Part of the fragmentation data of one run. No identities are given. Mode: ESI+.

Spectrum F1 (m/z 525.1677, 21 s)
85.0298 4
91.0394 4
97.0281 3
119.0492 5
123.0434 10
127.0391 3
136.0750 76
137.0768 8
145.0490 6
147.0439 8
163.0593 4
165.0541 91
166.0585 7
174.0455 5
182.0806 100
183.0506 11
183.0840 11
184.0524 3
192.0537 6
245.0499 7
255.0701 9
263.0600 11
264.0751 10
273.0810 5
305.0712 13
306.0743 4
336.0978 4
337.1043 6
345.1039 8
347.0820 6
354.1083 14
355.1082 5
365.1012 20
366.0998 3
383.1029 4
425.1142 3

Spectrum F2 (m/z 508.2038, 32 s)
120.0808 76
121.0841 8
149.0591 7
166.0851 100
167.0868 12
279.0392 11
337.1061 52
338.1053 5
365.1061 16

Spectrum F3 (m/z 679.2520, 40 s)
163.0724 1
261.0270 1
337.1046 52
338.1065 11
362.0953 2
365.0537 3
365.1349 100
366.1380 22
367.1075 1
367.1395 3
369.1189 1

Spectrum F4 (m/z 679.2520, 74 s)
163.0754 1
337.1045 57
338.1086 11
339.1117 2
365.1359 100
366.1386 23
367.1431 4

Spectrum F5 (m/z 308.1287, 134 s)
93.0580 2
94.0650 2
105.0320 3
106.0648 6
131.0870 3
159.0830 4
169.0646 5
173.0589 3
187.0737 6
197.0123 3
197.0596 14
207.0225 2
215.0170 2
215.0706 100
216.0732 18
308.1286 61

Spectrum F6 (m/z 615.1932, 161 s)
86.0972 5
101.0711 2
132.0767 1
132.1036 4
167.0739 1
173.1305 1
183.1156 2
200.1385 1
201.1222 2
211.1055 2
228.1375 4
231.0988 2
240.0995 2
241.0842 1
243.1096 4
243.1324 3
245.1618 2
258.1093 2
299.1502 3
301.0750 12
302.0774 2
337.1056 100
338.1088 21
339.1115 3
339.1737 3
356.1942 6
357.1952 2
371.1932 5
372.1578 2
372.1941 2
389.2051 2
423.1908 2
451.1910 1
468.2128 2
485.2362 2
486.2306 2

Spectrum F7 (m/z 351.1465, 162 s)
133.1036 7
167.0733 14
179.0856 11
181.1035 12
183.0795 8
193.0856 14
194.0721 7
195.0818 24
196.0863 19
197.0981 17
199.1118 10
203.0689 7
204.0854 10
209.0954 22
211.1111 19
215.0274 12
215.0740 9
218.0938 8
223.0767 10
224.0842 10
225.0909 22
227.1085 10
228.1079 7
237.0934 8
239.1075 44
240.0780 8
240.1133 8
241.0873 11
243.0964 7
255.1016 20
271.0978 8
283.0970 34
285.0822 9
303.1193 8
315.1228 24
349.1842 100

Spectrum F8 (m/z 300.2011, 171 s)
81.0721 17
84.0822 23
85.0661 14
95.0847 5
99.0444 24
101.0277 4
102.0928 21
105.0366 5
115.0400 29
115.0662 5
121.1030 4
123.1172 40
124.1214 7
126.0549 13
128.1092 4
140.1439 5
143.0946 66
144.0659 7
145.0506 60
156.1027 6
159.0667 57
160.0690 6
162.0764 6
169.0972 7
176.0916 4
193.1351 5
202.1077 100
203.1114 12
215.0233 4
216.1233 83
217.1208 5
227.1428 15
242.1433 4
245.1502 40
249.1175 4
250.1529 7

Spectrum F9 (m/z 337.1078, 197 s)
98.9771 18
105.0340 5
110.9757 12
116.9870 11
120.0812 5
123.0462 6
128.9847 9
134.9969 7
136.0737 5
137.0601 5
146.9990 16
157.0657 5
159.0804 14
167.0710 33
171.0523 8
171.0807 7
179.0063 5
181.0504 6
181.0859 10
187.0750 18
189.0912 7
204.0784 9
205.0831 5
209.0538 5
219.1043 15
224.0706 11
229.0446 6
232.0281 7
233.0806 8
247.0484 8
249.1145 43
250.1144 6
321.1671 7
335.1469 15
335.1905 11
337.1060 100

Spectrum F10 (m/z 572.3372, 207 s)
131.0492 4
137.0605 4
151.0406 7
161.0607 5
163.0762 14
167.0716 100
168.0734 7
179.0724 6
181.0512 13
181.0872 9
183.1498 15
193.0875 25
194.0918 5
211.1455 9
219.1041 5
233.1216 8
237.1156 5
261.1093 6
285.1330 12
287.1119 6
305.1253 6
307.1167 9
307.1541 23
308.1550 6
309.1351 4
309.1660 5
319.1116 12
337.1087 23
338.1133 5
355.1562 16
365.1404 9
365.2093 7
387.1840 14
405.1955 16
569.3235 11
570.3301 5

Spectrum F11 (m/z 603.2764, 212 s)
181.0500 1
227.0609 6
245.0716 25
246.0749 2
263.0822 57
264.0856 6
265.0853 1
281.0928 4
415.1686 100
416.1719 21
417.1737 4
433.1791 5
434.1825 1

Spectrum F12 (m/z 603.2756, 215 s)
163.0765 6
167.0713 10
181.0518 36
182.0556 6
185.0836 7
207.0673 7
209.0852 9
227.0589 4
245.0715 32
255.0898 6
261.1122 4
263.0824 72
263.1293 5
264.0869 10
265.1438 12
267.1644 6
281.0913 7
291.1210 29
291.1585 7
292.1265 6
293.1389 5
305.1384 15
307.1521 30
308.1599 6
309.1697 6
319.1522 9
321.1682 11
323.1878 5
337.1085 28
338.1101 13
365.1390 17
365.1957 5
415.1691 100
416.1745 21
433.1740 6
569.2122 4

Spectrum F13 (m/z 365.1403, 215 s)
73.0325 8
81.0741 8
89.0618 31
105.0332 12
109.0670 8
111.0756 10
125.0585 8
131.0858 10
133.0868 22
135.0813 12
137.0597 54
163.0746 9
165.0555 8
167.0715 16
181.0869 13
189.0885 8
207.1021 9
211.0764 13
251.1218 16
263.0753 10
309.1717 10
347.1891 13
349.2008 17
363.1817 16
365.1437 100

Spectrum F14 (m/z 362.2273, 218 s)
89.0606 18
105.0341 100
152.0327 20
153.0921 11
161.0334 13
163.0770 83
164.0338 14
167.0693 22
173.0368 40
181.0514 60
182.0528 13
193.0520 11
211.0775 43
233.0921 36
247.1095 16
253.0923 11
282.0692 11
289.1544 11
312.1015 9
315.0564 14
325.0809 27
326.0837 9
327.0936 12
341.1251 11
343.0908 16
345.1822 53
346.1870 24
347.1910 10
353.1146 10

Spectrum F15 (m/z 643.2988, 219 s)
107.0491 2
149.0604 7
151.0411 4
181.0513 7
199.0771 3
211.0770 100
212.0803 17
223.0743 3
225.0924 12
226.0936 3
237.0917 5
251.1087 12
252.1129 3
253.0885 47
254.0929 6
255.0982 3
261.1316 4
267.1044 4
269.1212 14
270.1234 2
271.1026 3
275.1078 8
276.1125 2
279.1414 19
280.1451 4
293.1198 18
294.1269 3
297.1521 8
311.1308 84
312.1343 17
313.1356 3
325.1674 3
329.1416 6
337.1110 2
403.2150 2
641.3403 6

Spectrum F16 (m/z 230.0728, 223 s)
56.9682 1
77.0415 6
95.0514 11
100.9927 2
105.0354 100
106.0399 7
117.0025 3
119.0030 2
137.0138 1
145.0182 2
149.0615 60
150.0651 7
155.0249 1
160.9930 12
163.0293 4
179.0037 29
181.0407 3
197.0140 52
198.0161 2
215.0248 63
216.0282 5
219.0163 1

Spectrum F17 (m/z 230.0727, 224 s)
77.0404 8
95.0505 8
100.9907 2
105.0353 100
106.0388 8
117.0031 2
119.0014 2
137.0129 3
145.0196 2
149.0612 66
150.0647 11
151.0668 1
160.9926 11
163.0285 3
179.0034 18
180.0071 2
181.0394 2
197.0148 31
198.0198 3
215.0257 52
216.0289 2

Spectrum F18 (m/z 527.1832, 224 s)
105.0350 1
125.0609 1
140.0482 3
149.0617 5
153.0563 9
154.0628 3
155.0722 4
181.0513 100
182.0549 10
183.0571 1
185.0826 22
186.0863 3
199.0618 5
211.0992 1
325.0964 6
343.1078 3

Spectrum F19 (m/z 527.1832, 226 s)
105.0350 2
123.0447 1
140.0466 2
149.0609 8
150.0633 2
153.0558 9
154.0635 4
155.0716 3
169.0546 1
171.0692 1
181.0512 100
182.0556 11
185.0829 22
186.0877 2
199.0622 5
200.0657 1
211.0985 2
229.0782 4
247.0880 8
279.1353 1
321.1707 1
325.0944 5
326.1001 1
343.1053 2
525.1992 2
525.2795 2
525.3104 2

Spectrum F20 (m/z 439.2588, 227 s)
73.0310 6
80.0571 5
87.0445 5
89.0623 66
102.0690 7
105.0347 8
111.0759 5
124.0828 5
133.0873 43
134.0893 5
142.0911 3
144.0794 3
149.0613 10
155.1029 5
166.0898 4
177.1133 14
179.0029 4
181.0545 7
197.0125 4
211.0788 3
215.0258 7
231.1047 4
233.0812 100
234.0885 4
267.0602 6
273.1001 4
282.1057 8
283.0267 4
285.0673 8
287.1552 4
301.1021 8
419.2374 3
436.2525 7
437.2552 64

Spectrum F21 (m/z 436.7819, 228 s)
73.0309 11
80.0592 8
87.0480 11
89.0609 67
102.0694 20
103.0401 10
105.0341 20
107.0764 10
111.0796 10
124.0801 10
131.0864 8
133.0880 59
144.0766 8
149.0609 33
165.0920 7
167.0727 12
177.1123 28
181.0527 30
209.0837 13
215.0215 11
221.1447 8
233.0781 11
247.0825 9
249.1283 9
253.1218 9
263.0845 18
282.1073 10
285.0666 19
285.1198 10
301.1014 16
302.1061 7
417.2277 9
419.2429 16
434.2244 8
435.2086 26
435.2409 100

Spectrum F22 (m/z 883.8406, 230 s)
86.0983 41
101.0725 40
136.0777 65
169.1352 76
183.1513 74
197.1304 60
199.1829 74
205.1206 89
211.1464 60
227.1777 64
230.1160 65
252.1117 37
280.1689 100
282.1842 55
298.1801 55
341.2238 46
365.2125 52
415.2601 36
426.2412 61
445.2742 39
448.2368 63
519.2760 36
540.8056 57
572.3398 97
572.8409 72
589.3307 74
589.8342 50
638.8668 41
729.4154 71
744.4175 40
744.9161 38
753.4213 49
753.9247 51
804.4502 48
862.4916 91
863.4926 45

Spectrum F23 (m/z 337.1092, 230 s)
95.0498 4
105.0362 5
105.0722 4
107.0877 3
125.0602 4
127.0815 6
131.0888 6
135.0808 5
137.0626 4
163.0753 3
176.0824 4
197.0136 4
215.0291 6
221.0818 31
233.0354 4
235.1004 4
251.1267 10
317.1716 4
318.2109 4
321.2153 5
335.1862 100
337.1101 88

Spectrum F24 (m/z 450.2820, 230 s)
73.0319 19
80.0583 27
87.0469 14
89.0623 100
102.0683 29
105.0706 18
124.0820 17
133.0872 91
149.0624 31
151.0733 16
161.0608 18
165.0909 13
177.1129 24
181.0544 11
215.0232 11
233.0801 20
237.1133 11
249.1511 11
251.1301 13
265.1448 16
275.0860 40
285.1133 17
347.1520 11
387.2357 16
393.2271 18
447.2253 27
447.7516 17
448.2285 14

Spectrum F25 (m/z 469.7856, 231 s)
73.0313 6
89.0613 62
95.0520 6
99.0452 7
102.0679 25
123.0881 6
124.0826 17
131.0891 8
133.0872 92
134.0909 6
137.0590 6
140.0680 9
144.0794 8
146.0957 11
149.0618 6
159.0993 6
177.1136 42
181.0530 8
221.1382 7
233.0771 9
240.1171 10
251.0800 7
251.1266 8
261.1162 10
277.1010 11
279.1022 6
306.1595 7
321.1230 7
335.1533 9
351.1411 6
351.1892 8
467.2696 100
468.2310 10
468.2719 28

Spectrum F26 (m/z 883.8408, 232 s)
70.0681 33
86.0978 38
101.0725 35
136.0772 81
169.1350 82
183.1517 57
197.1310 61
199.1835 76
205.1195 77
211.1461 55
227.1778 69
230.1160 66
252.1127 45
280.1690 99
282.1844 53
298.1808 48
311.0850 39
341.2224 37
365.2121 44
426.2425 53
445.2725 34
448.2383 57
540.8030 43
541.3067 39
572.3398 100
572.8418 61
589.3301 60
589.8333 55
638.8666 44
729.4158 75
730.4194 37
753.4244 38
753.9255 48
804.4514 37
862.4900 77
863.4925 39

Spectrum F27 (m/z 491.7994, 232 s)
80.0555 4
87.0463 9
89.0613 53
102.0695 11
124.0824 5
131.0707 7
133.0872 100
134.0926 8
144.0786 25
149.0589 5
155.1012 10
166.0909 15
174.0740 5
175.0987 5
177.1139 62
188.1066 4
207.0572 6
218.1018 5
221.1425 10
233.0764 6
240.1129 12
251.0841 7
277.0996 7
283.1763 5
284.1436 7
303.1138 5
469.2561 9
469.7641 4
489.2455 5

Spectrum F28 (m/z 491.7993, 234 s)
73.0322 21
80.0554 20
87.0460 14
89.0618 73
102.0695 40
105.0353 5
111.0737 10
117.0940 6
124.0820 28
131.0705 8
133.0870 100
134.0906 6
137.0616 5
144.0804 6
149.0564 4
153.0940 5
155.1018 11
166.0923 4
167.0757 5
177.1150 40
178.1160 4
221.1396 8
233.0809 8
240.1181 6
251.0843 4
265.1488 5
267.0570 4
285.0683 6
293.1230 4
303.0927 4
303.1488 11
315.2331 5
449.2599 5
489.2629 10
490.2679 4

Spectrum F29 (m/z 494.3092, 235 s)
73.0321 22
80.0572 19
87.0466 14
89.0613 81
90.0656 3
102.0701 19
103.0399 3
105.0353 5
111.0740 8
117.0916 5
124.0826 23
131.0717 3
133.0871 100
134.0912 6
137.0598 5
146.0949 9
149.0594 3
151.0392 4
155.1013 9
177.1122 18
181.0543 3
185.0815 3
221.1395 4
226.1035 3
267.0543 3
277.0983 4
283.1566 3
309.1688 4
355.1289 5
461.2639 3
469.2513 3
491.2688 15
491.7657 8
492.2689 6

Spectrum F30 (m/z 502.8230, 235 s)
73.0316 7
80.0564 12
87.0471 11
89.0616 72
90.0658 5
95.0515 3
102.0688 9
107.0512 8
111.0749 5
124.0820 19
131.0708 4
133.0873 100
134.0904 3
137.0598 8
144.0786 15
146.0942 4
155.1010 9
165.0906 3
166.0944 4
175.0752 3
175.0949 4
177.1138 46
178.1115 4
181.0527 6
221.1413 9
233.0807 5
257.1390 3
265.1642 3
277.1077 5
279.0966 3
293.1456 3
309.1263 3
437.2310 3
479.2487 3
501.2336 3
501.2721 4

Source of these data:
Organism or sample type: Homo sapiens
Mass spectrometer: maXis
Preparation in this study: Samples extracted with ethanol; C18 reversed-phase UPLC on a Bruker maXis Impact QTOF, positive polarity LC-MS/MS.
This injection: method: C18 RP-UPLC maXis Impact positive mode; material: oral cavity swab; clinical group: healthy late preterm infant
Accession: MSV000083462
